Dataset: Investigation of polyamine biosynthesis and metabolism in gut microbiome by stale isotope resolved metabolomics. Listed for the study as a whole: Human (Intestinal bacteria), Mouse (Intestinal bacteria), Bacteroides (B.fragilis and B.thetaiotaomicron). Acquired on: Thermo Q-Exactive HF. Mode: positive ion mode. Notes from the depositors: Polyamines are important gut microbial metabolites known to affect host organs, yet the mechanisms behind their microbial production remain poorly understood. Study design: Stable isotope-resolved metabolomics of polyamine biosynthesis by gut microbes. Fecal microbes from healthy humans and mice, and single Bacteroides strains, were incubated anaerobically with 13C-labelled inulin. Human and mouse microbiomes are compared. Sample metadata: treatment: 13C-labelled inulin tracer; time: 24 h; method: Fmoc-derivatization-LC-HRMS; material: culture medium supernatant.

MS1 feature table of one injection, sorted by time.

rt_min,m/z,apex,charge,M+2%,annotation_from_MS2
5.17,134.0544,4.6e6,-,-,
5.20,99.0808,7.3e6,-,-,
5.20,104.0498,3.0e6,-,-,
5.25,595.3485,3.6e6,1,8,
5.27,104.0498,3.6e6,-,-,
5.29,272.0351,7.8e6,1,14,
5.29,270.0284,3.1e6,1,11,
5.30,107.0494,1.1e7,1,-,
5.31,101.0601,5.4e6,-,-,
5.36,104.0498,3.3e6,-,-,
5.39,107.0494,1.2e7,1,-,
5.39,101.0600,5.2e6,-,-,
5.39,104.0498,3.5e6,1,-,
5.40,91.0547,7.4e6,1,-,
5.41,176.0705,5.2e6,1,4,
5.41,338.0962,3.2e6,1,3,
5.41,130.0652,3.6e6,1,-,
5.43,275.1588,3.7e6,-,-,
5.43,276.1622,1.3e7,-,-,
5.51,245.1282,6.2e6,1,10,
5.55,277.1745,1.1e7,-,-,
5.56,278.1778,3.6e7,1,-,
5.60,107.0494,1.2e7,-,-,
5.60,280.1934,8.8e6,-,-,
5.60,101.0600,5.1e6,-,-,
5.60,104.0498,3.4e6,-,-,
5.66,104.0498,3.6e6,-,-,
5.66,101.0600,5.1e6,-,-,
5.67,340.1651,9.6e6,1,3,
5.71,130.1590,1.0e8,-,-,C8H20N+
5.72,104.0497,3.7e6,-,-,
5.73,266.0875,3.5e6,-,-,
5.77,325.1906,7.9e6,1,3,C20H25N2O2+
5.81,104.0498,3.0e6,-,-,
5.85,107.0494,1.2e7,1,-,
5.85,104.0498,3.4e6,-,-,
5.85,101.0600,5.5e6,-,-,
5.86,104.0498,3.2e6,-,-,
5.89,104.0498,3.4e6,1,-,
5.93,246.2424,4.3e6,1,-,C14H32NO2+
5.93,144.0807,4.8e6,1,-,C10H10N+
5.98,104.0498,3.3e6,-,-,
5.98,414.1428,4.9e6,1,8,
6.01,104.0497,3.0e6,1,-,
6.01,101.0600,5.1e6,-,-,
6.05,101.0600,4.9e6,-,-,
6.10,101.0600,4.9e6,-,-,
6.13,259.1438,6.7e6,1,12,
6.13,130.0652,6.0e6,-,-,
6.14,190.0860,7.3e6,1,12,
6.14,101.0600,5.2e6,-,-,
6.15,104.0498,3.0e6,1,-,
6.22,101.0600,5.5e6,-,-,
6.25,104.0498,3.4e6,1,-,
6.27,133.0647,3.1e6,1,-,C9H9O+
6.31,224.0914,4.0e6,1,-,C11H14NO4+
6.34,107.0494,1.2e7,-,-,
6.34,101.0600,5.3e6,-,-,
6.47,298.0596,3.2e6,-,-,
6.57,101.0600,5.3e6,-,-,
6.59,101.0600,5.2e6,-,-,
6.62,226.1798,2.1e7,-,-,
6.62,244.1903,7.7e6,-,-,
6.70,101.0600,4.9e6,-,-,
6.72,101.0600,4.9e6,-,-,
6.75,211.1802,5.6e6,-,-,
6.75,101.0600,5.4e6,-,-,
6.75,104.0497,3.4e6,-,-,
6.78,274.2736,2.4e7,1,-,
6.79,329.2460,3.0e6,-,-,
6.81,163.0388,8.8e6,1,-,
6.81,248.2036,7.3e6,-,-,
6.82,219.2054,4.2e6,-,-,
6.82,230.2475,7.8e6,1,1,
6.83,318.2998,1.1e7,1,2,
6.89,306.1725,3.5e6,1,-,
6.91,416.1545,3.9e6,-,-,
6.93,130.1590,1.4e8,-,-,C8H20N+
6.95,268.1440,4.5e6,1,20,C16H18N3O+
6.95,325.2147,4.1e6,1,2,
6.95,153.1272,3.4e6,-,-,
6.96,101.0600,5.4e6,-,-,
6.96,104.0497,3.0e6,-,-,
6.96,89.0601,3.0e6,-,-,
7.02,328.1537,7.2e6,1,3,C19H22NO4+
7.02,400.2687,3.8e6,-,-,
7.03,207.1224,1.3e7,1,1,C9H19O5+
7.04,171.1013,6.1e6,1,-,
7.05,288.2892,1.0e8,1,2,
7.05,355.2108,7.6e6,-,-,
7.05,189.1119,4.9e6,1,-,C9H17O4+
7.05,153.0908,3.5e6,1,-,
7.05,179.0852,3.3e6,1,-,
7.05,377.1927,3.2e6,-,-,
7.07,101.0600,5.2e6,-,-,
7.07,244.2630,3.3e6,-,-,C15H34NO+
7.13,344.1309,2.1e7,1,4,C19H22NO3S+
7.14,87.0445,3.0e6,-,-,
7.18,434.2068,1.3e7,1,4,
7.21,101.0600,5.2e6,-,-,
7.24,101.0600,5.3e6,-,-,
7.25,87.0445,3.4e6,-,-,
7.29,87.0445,3.4e6,-,-,
7.34,101.0600,5.3e6,-,-,
7.38,99.0808,7.2e6,-,-,
7.40,225.1958,3.3e7,1,1,
7.40,180.1745,6.9e6,1,1,
7.40,226.1798,3.4e6,1,-,
7.42,149.0232,1.6e7,1,-,
7.42,104.0498,3.1e6,1,-,
7.45,101.0600,5.2e6,-,-,
7.46,192.1381,5.3e6,-,-,C12H18NO+
7.51,228.1955,1.0e7,1,-,C13H26NO2+
7.57,78.0192,3.4e6,-,-,
7.58,337.1541,9.8e6,1,-,
7.58,101.0600,5.4e6,-,-,
7.59,89.0601,3.1e6,-,-,
7.60,131.1622,1.5e7,-,-,
7.60,78.0191,1.3e7,-,-,
7.61,134.0446,9.1e6,-,-,C4H8NO4+
7.61,107.0495,8.6e6,-,-,
7.64,131.1623,1.3e7,-,-,
7.65,78.0192,4.0e7,1,-,
7.65,179.0771,9.1e6,-,-,
7.65,101.0236,5.7e6,-,-,
7.66,711.2172,1.2e7,1,11,
7.69,179.0853,1.4e9,1,1,
7.69,356.1123,3.5e8,1,3,
7.69,373.1389,2.0e8,1,3,C19H21N2O6+
7.69,178.0345,9.3e7,1,1,
7.69,78.0192,4.5e7,1,1,
7.69,116.0343,3.0e7,1,-,
7.69,178.0775,2.8e7,-,-,
7.69,256.0964,8.9e6,-,-,C15H14NO3+
7.69,101.0236,6.1e6,-,-,
7.69,212.1066,5.4e6,-,-,
7.69,194.0961,4.4e6,1,-,C14H12N+
7.69,402.1735,4.5e6,1,-,
7.70,134.0447,2.1e7,-,-,
7.71,107.0494,1.1e7,1,-,
7.71,101.0600,5.2e6,-,-,
7.72,78.0192,3.5e7,-,-,
7.72,401.1701,1.9e7,-,-,
7.72,131.1623,1.4e7,-,-,
7.72,379.0975,7.6e6,1,-,
7.72,394.0681,4.8e6,-,-,
7.73,134.0447,1.9e7,-,-,C4H8NO4+
7.74,378.0941,3.8e7,-,-,
7.74,312.1225,2.4e7,1,3,C18H18NO4+
7.76,90.0554,9.7e6,-,-,C3H8NO2+
7.77,158.1538,3.8e7,1,1,
7.77,131.1625,1.5e7,-,-,
7.80,334.1044,3.2e6,1,-,
7.81,134.0447,6.7e6,-,-,C4H8NO4+
7.82,101.0600,5.5e6,-,-,
7.86,107.0494,1.2e7,-,-,
7.86,99.0808,7.3e6,-,-,
7.87,298.1434,7.1e6,1,9,C18H20NO3+
7.89,272.1853,3.1e6,1,-,
7.89,255.1587,1.6e7,1,-,C14H23O4+
7.90,172.1694,3.2e6,-,-,C10H22NO+
7.91,101.0600,5.0e6,-,-,
7.92,320.1253,5.7e6,1,8,
7.98,179.0854,5.4e8,1,1,
7.98,178.0775,7.0e6,-,-,
7.98,369.2078,1.5e7,-,-,
7.98,367.2011,1.3e7,1,-,C22H27N2O3+
7.98,389.1829,6.4e6,1,-,C22H26N2NaO3+
7.98,173.1194,3.9e6,-,-,
7.98,171.1126,3.7e6,-,-,
7.98,262.0835,3.2e6,1,-,
7.99,391.1896,6.9e6,1,6,
8.00,181.0644,3.9e6,1,-,
8.04,101.0600,5.3e6,-,-,
8.05,181.0645,3.4e6,-,-,
8.06,304.2994,3.2e6,1,-,C21H38N [M]+
8.08,107.0494,1.2e7,-,-,
8.08,99.0808,7.6e6,-,-,
8.08,101.0600,5.2e6,-,-,
8.16,114.0915,3.1e6,-,-,
8.25,101.0600,5.3e6,-,-,
8.27,226.1223,6.6e6,1,1,C15H16NO+
8.29,101.0600,5.2e6,-,-,
8.36,101.0600,5.2e6,-,-,
8.45,131.1622,1.8e7,-,-,
8.45,383.2234,6.7e6,1,7,
8.45,381.2167,3.5e6,1,-,C23H29N2O3+
8.45,114.0915,3.2e6,-,-,
8.47,101.0600,5.3e6,-,-,
8.51,209.0594,3.4e6,-,-,
8.51,87.0445,3.7e6,-,-,
8.52,197.0595,1.0e7,1,-,
8.56,107.0494,1.1e7,-,-,
8.57,87.0445,1.7e7,-,-,
8.59,393.1130,1.2e7,-,-,
8.59,739.2485,5.2e6,1,16,
8.60,115.0391,4.4e8,1,1,C5H7O3+
8.60,148.0602,6.4e7,1,1,C5H10NO4+
8.60,116.0343,3.0e7,1,-,
8.60,87.0445,2.0e7,1,-,
8.60,370.1279,6.8e8,1,3,
8.60,179.0853,5.0e8,1,1,
8.60,192.0500,1.5e8,1,1,C6H10NO6+
8.60,387.1543,8.6e7,1,3,C20H23N2O6+
8.60,415.1856,1.6e7,1,5,
8.60,178.0775,1.6e7,-,-,
8.61,326.1381,3.2e7,1,3,C19H20NO4+
8.61,408.0836,6.1e6,1,-,
8.64,392.1097,5.9e7,-,-,
8.64,401.1701,3.3e6,-,-,
8.68,107.0494,1.1e7,-,-,
8.68,99.0808,6.6e6,-,-,
8.68,195.0802,5.6e6,1,-,C14H11O+
8.76,101.0600,5.1e6,-,-,
8.83,114.0915,3.0e6,-,-,
8.84,101.0600,4.6e6,-,-,
8.86,101.0600,4.9e6,-,-,
8.88,460.2687,4.7e6,-,-,C26H38NO6+
8.89,104.0709,3.2e6,-,-,
8.90,415.2110,4.2e7,1,-,
8.90,432.2375,1.2e7,1,5,
8.91,194.1174,1.1e7,1,-,
8.91,119.0857,4.3e6,1,3,
8.91,99.0808,7.0e6,-,-,
8.93,101.0600,4.7e6,1,-,
8.96,130.1590,2.3e8,-,-,C8H20N+
8.96,179.0853,8.5e7,1,1,
8.96,104.0709,2.3e7,1,-,
8.96,148.0602,1.2e7,1,-,
8.97,326.1382,4.8e7,1,3,
8.97,348.1201,1.1e7,-,-,
8.97,371.1959,3.9e6,1,4,
8.99,101.0600,5.1e6,-,-,
9.04,101.0600,4.8e6,-,-,
9.05,181.0645,8.9e6,1,-,C13H9O+
9.07,101.0600,4.9e6,-,-,
9.11,355.1284,3.2e7,1,3,
9.15,101.0600,4.7e6,-,-,
9.24,130.1590,2.4e8,-,-,C8H20N+
9.27,101.0600,5.0e6,-,-,
9.33,101.0600,4.4e6,-,-,
9.33,225.0906,3.6e6,1,-,
9.35,130.1590,2.5e8,1,-,C8H20N+
9.35,111.1170,3.1e6,-,-,C8H15+
9.38,101.0600,4.6e6,-,-,
9.43,130.1590,2.6e8,-,-,C8H20N+
9.46,101.0600,4.4e6,-,-,
9.51,101.0600,3.0e6,-,-,
9.59,124.0870,5.8e6,1,-,
9.89,130.1590,2.2e8,-,-,C8H20N+
9.89,179.0853,3.9e6,1,-,
9.89,101.0600,3.0e6,-,-,
9.99,99.0808,3.7e6,-,-,
10.05,130.1590,1.8e8,-,-,
10.08,131.1623,1.4e7,-,-,
10.11,130.1590,2.0e8,-,-,
10.18,130.1590,2.0e8,-,-,C8H20N+
10.25,130.1590,1.9e8,-,-,
10.27,107.0494,5.8e6,-,-,
10.28,130.1591,2.1e8,-,-,C8H20N+
10.35,130.1590,2.3e8,1,-,C8H20N+
10.40,130.1590,2.1e8,-,-,C8H20N+
10.43,130.1590,2.3e8,-,-,
10.47,130.1590,2.5e8,-,-,C8H20N+
10.53,191.0853,3.3e6,-,-,
10.54,130.1590,2.3e8,-,-,C8H20N+
10.57,130.1590,2.8e8,-,-,
10.62,130.1590,2.9e8,-,-,C8H20N+
10.67,99.0808,3.2e6,-,-,
10.76,130.1633,5.6e6,-,-,
10.76,130.1620,4.7e6,-,-,
10.82,99.0808,3.2e6,-,-,
10.87,131.1621,2.9e7,-,-,
10.92,130.1590,2.6e8,-,-,C8H20N+
10.98,131.1624,2.0e7,-,-,
11.01,130.1590,2.8e8,-,-,C8H20N+
11.21,107.0493,3.8e6,-,-,
11.22,301.1405,5.2e6,-,-,
11.24,279.1586,4.5e7,1,2,
11.25,130.1590,3.2e8,1,-,C8H20N+
11.25,149.0231,1.3e8,1,1,
11.25,205.0856,2.1e7,1,1,
11.26,107.0493,3.6e6,-,-,
11.35,130.1590,3.4e8,-,-,C8H20N+
11.36,107.0494,3.5e6,-,-,
11.42,107.0494,3.2e6,-,-,
11.42,130.1590,3.1e8,-,-,
11.47,130.1590,3.3e8,1,-,
11.51,131.1623,2.7e7,-,-,
11.51,130.1548,3.0e6,-,-,
11.59,130.1590,3.3e8,1,-,C8H20N+
11.63,130.1590,3.5e8,1,-,C8H20N+
11.67,130.1590,3.4e8,-,-,C8H20N+
11.73,130.1590,3.3e8,-,-,
11.75,130.1590,3.7e8,1,-,
11.78,130.1590,3.5e8,-,-,C8H20N+
11.89,130.1590,3.7e8,-,-,
11.97,130.1590,3.6e8,-,-,
12.01,130.1590,3.7e8,-,-,
12.06,130.1590,3.5e8,-,-,C8H20N+
12.09,130.1590,3.6e8,-,-,C8H20N+
12.11,131.1623,3.1e7,-,-,
12.16,130.1590,3.6e8,-,-,
12.19,130.1590,3.8e8,-,-,C8H20N+
12.22,131.1623,3.2e7,-,-,
12.34,130.1590,4.0e8,-,-,C8H20N+
12.45,131.1623,3.3e7,-,-,
12.47,130.1590,3.9e8,-,-,
12.59,130.1590,3.7e8,1,-,C8H20N+
12.64,130.1590,3.9e8,-,-,C8H20N+
12.66,130.1590,3.9e8,1,-,C8H20N+
12.75,131.1623,3.4e7,-,-,
12.79,130.1590,4.1e8,-,-,C8H20N+
12.84,130.1590,3.8e8,-,-,C8H20N+
12.87,130.1590,3.7e8,-,-,
12.90,130.1590,3.9e8,-,-,C8H20N+
12.98,130.1590,4.0e8,-,-,C8H20N+
13.02,130.1543,3.1e6,-,-,
13.03,102.1280,3.2e6,-,-,
13.06,130.1590,4.2e8,-,-,
13.11,130.1590,4.0e8,-,-,
13.18,130.1590,3.9e8,-,-,
13.24,130.1541,3.2e6,-,-,
13.24,102.1280,3.2e6,-,-,
13.27,130.1590,4.1e8,-,-,C8H20N+
13.34,102.1280,3.1e6,-,-,
13.35,130.1590,4.1e8,-,-,C8H20N+
13.37,131.1623,3.3e7,-,-,
13.39,102.1280,3.4e6,-,-,
13.39,88.1125,3.1e6,-,-,
13.42,130.1590,4.3e8,-,-,C8H20N+
13.44,130.1590,4.2e8,-,-,C8H20N+
13.51,130.1590,4.3e8,-,-,C8H20N+
13.55,102.1280,3.2e6,-,-,
13.56,130.1539,3.3e6,-,-,
13.59,130.1590,4.0e8,-,-,C8H20N+
13.60,131.1624,3.0e7,-,-,
13.66,130.1541,3.4e6,-,-,
13.73,130.1590,4.5e8,-,-,C8H20N+
13.73,102.1280,3.3e6,-,-,
13.76,102.1280,3.2e6,-,-,
13.78,131.1623,3.3e7,-,-,
13.79,130.1590,4.2e8,-,-,C8H20N+
13.83,130.1544,3.6e6,-,-,
13.87,130.1590,4.5e8,-,-,C8H20N+
13.87,102.1280,3.4e6,-,-,C6H16N+
13.87,88.1125,3.1e6,-,-,
13.91,130.1590,4.5e8,1,-,C8H20N+
13.98,130.1590,4.2e8,-,-,C8H20N+
14.06,130.1591,4.3e8,-,-,C8H20N+
14.06,102.1280,3.3e6,-,-,
14.12,102.1280,3.1e6,-,-,
14.16,130.1542,3.4e6,-,-,
14.21,102.1280,3.2e6,-,-,C6H16N+
14.23,102.1280,3.4e6,-,-,C6H16N+
14.25,130.1590,4.4e8,1,-,C8H20N+
14.25,338.3412,5.8e7,1,3,
14.25,675.6749,5.6e6,1,13,C44H87N2O2+
14.30,88.1125,3.0e6,-,-,
14.32,131.1624,3.4e7,1,-,
14.36,102.1280,3.4e6,-,-,C6H16N+
14.38,130.1590,4.2e8,-,-,C8H20N+
14.39,102.1280,3.5e6,-,-,C6H16N+
14.39,88.1125,3.0e6,-,-,
14.47,102.1280,3.0e6,-,-,C6H16N+
14.47,130.1590,4.2e8,-,-,
14.51,130.1590,4.0e8,-,-,
14.54,130.1590,4.0e8,-,-,
14.58,130.1590,4.0e8,-,-,
14.64,102.1280,3.3e6,-,-,
14.65,130.1590,4.3e8,-,-,C8H20N+
14.70,130.1590,4.3e8,-,-,C8H20N+
14.73,102.1280,3.2e6,-,-,
14.76,88.1125,3.2e6,-,-,
14.78,130.1590,4.5e8,-,-,C8H20N+
14.83,130.1542,3.1e6,-,-,
14.90,130.1590,4.4e8,-,-,C8H20N+
14.93,102.1280,3.5e6,-,-,
14.95,130.1590,4.2e8,1,-,
15.08,130.1590,4.6e8,-,-,C8H20N+
15.10,131.1623,3.2e7,-,-,
15.13,130.1539,3.6e6,-,-,
15.17,130.1549,3.8e6,-,-,
15.17,102.1280,3.4e6,-,-,
15.21,130.1542,3.4e6,-,-,
15.26,130.1641,3.4e6,-,-,
15.29,130.1545,3.6e6,-,-,
15.35,130.1590,4.1e8,-,-,
15.36,130.1590,4.3e8,-,-,
15.42,88.1125,3.2e6,-,-,
15.45,130.1590,4.3e8,-,-,C8H20N+
15.51,130.1590,4.6e8,1,-,C8H20N+
15.51,102.1280,3.8e6,-,-,
15.57,130.1547,3.1e6,-,-,
15.61,130.1590,4.3e8,-,-,
15.64,130.1540,3.5e6,-,-,
15.70,130.1590,4.4e8,-,-,C8H20N+
15.70,102.1280,3.9e6,-,-,
15.72,130.1541,3.3e6,-,-,
15.79,88.1125,3.1e6,-,-,
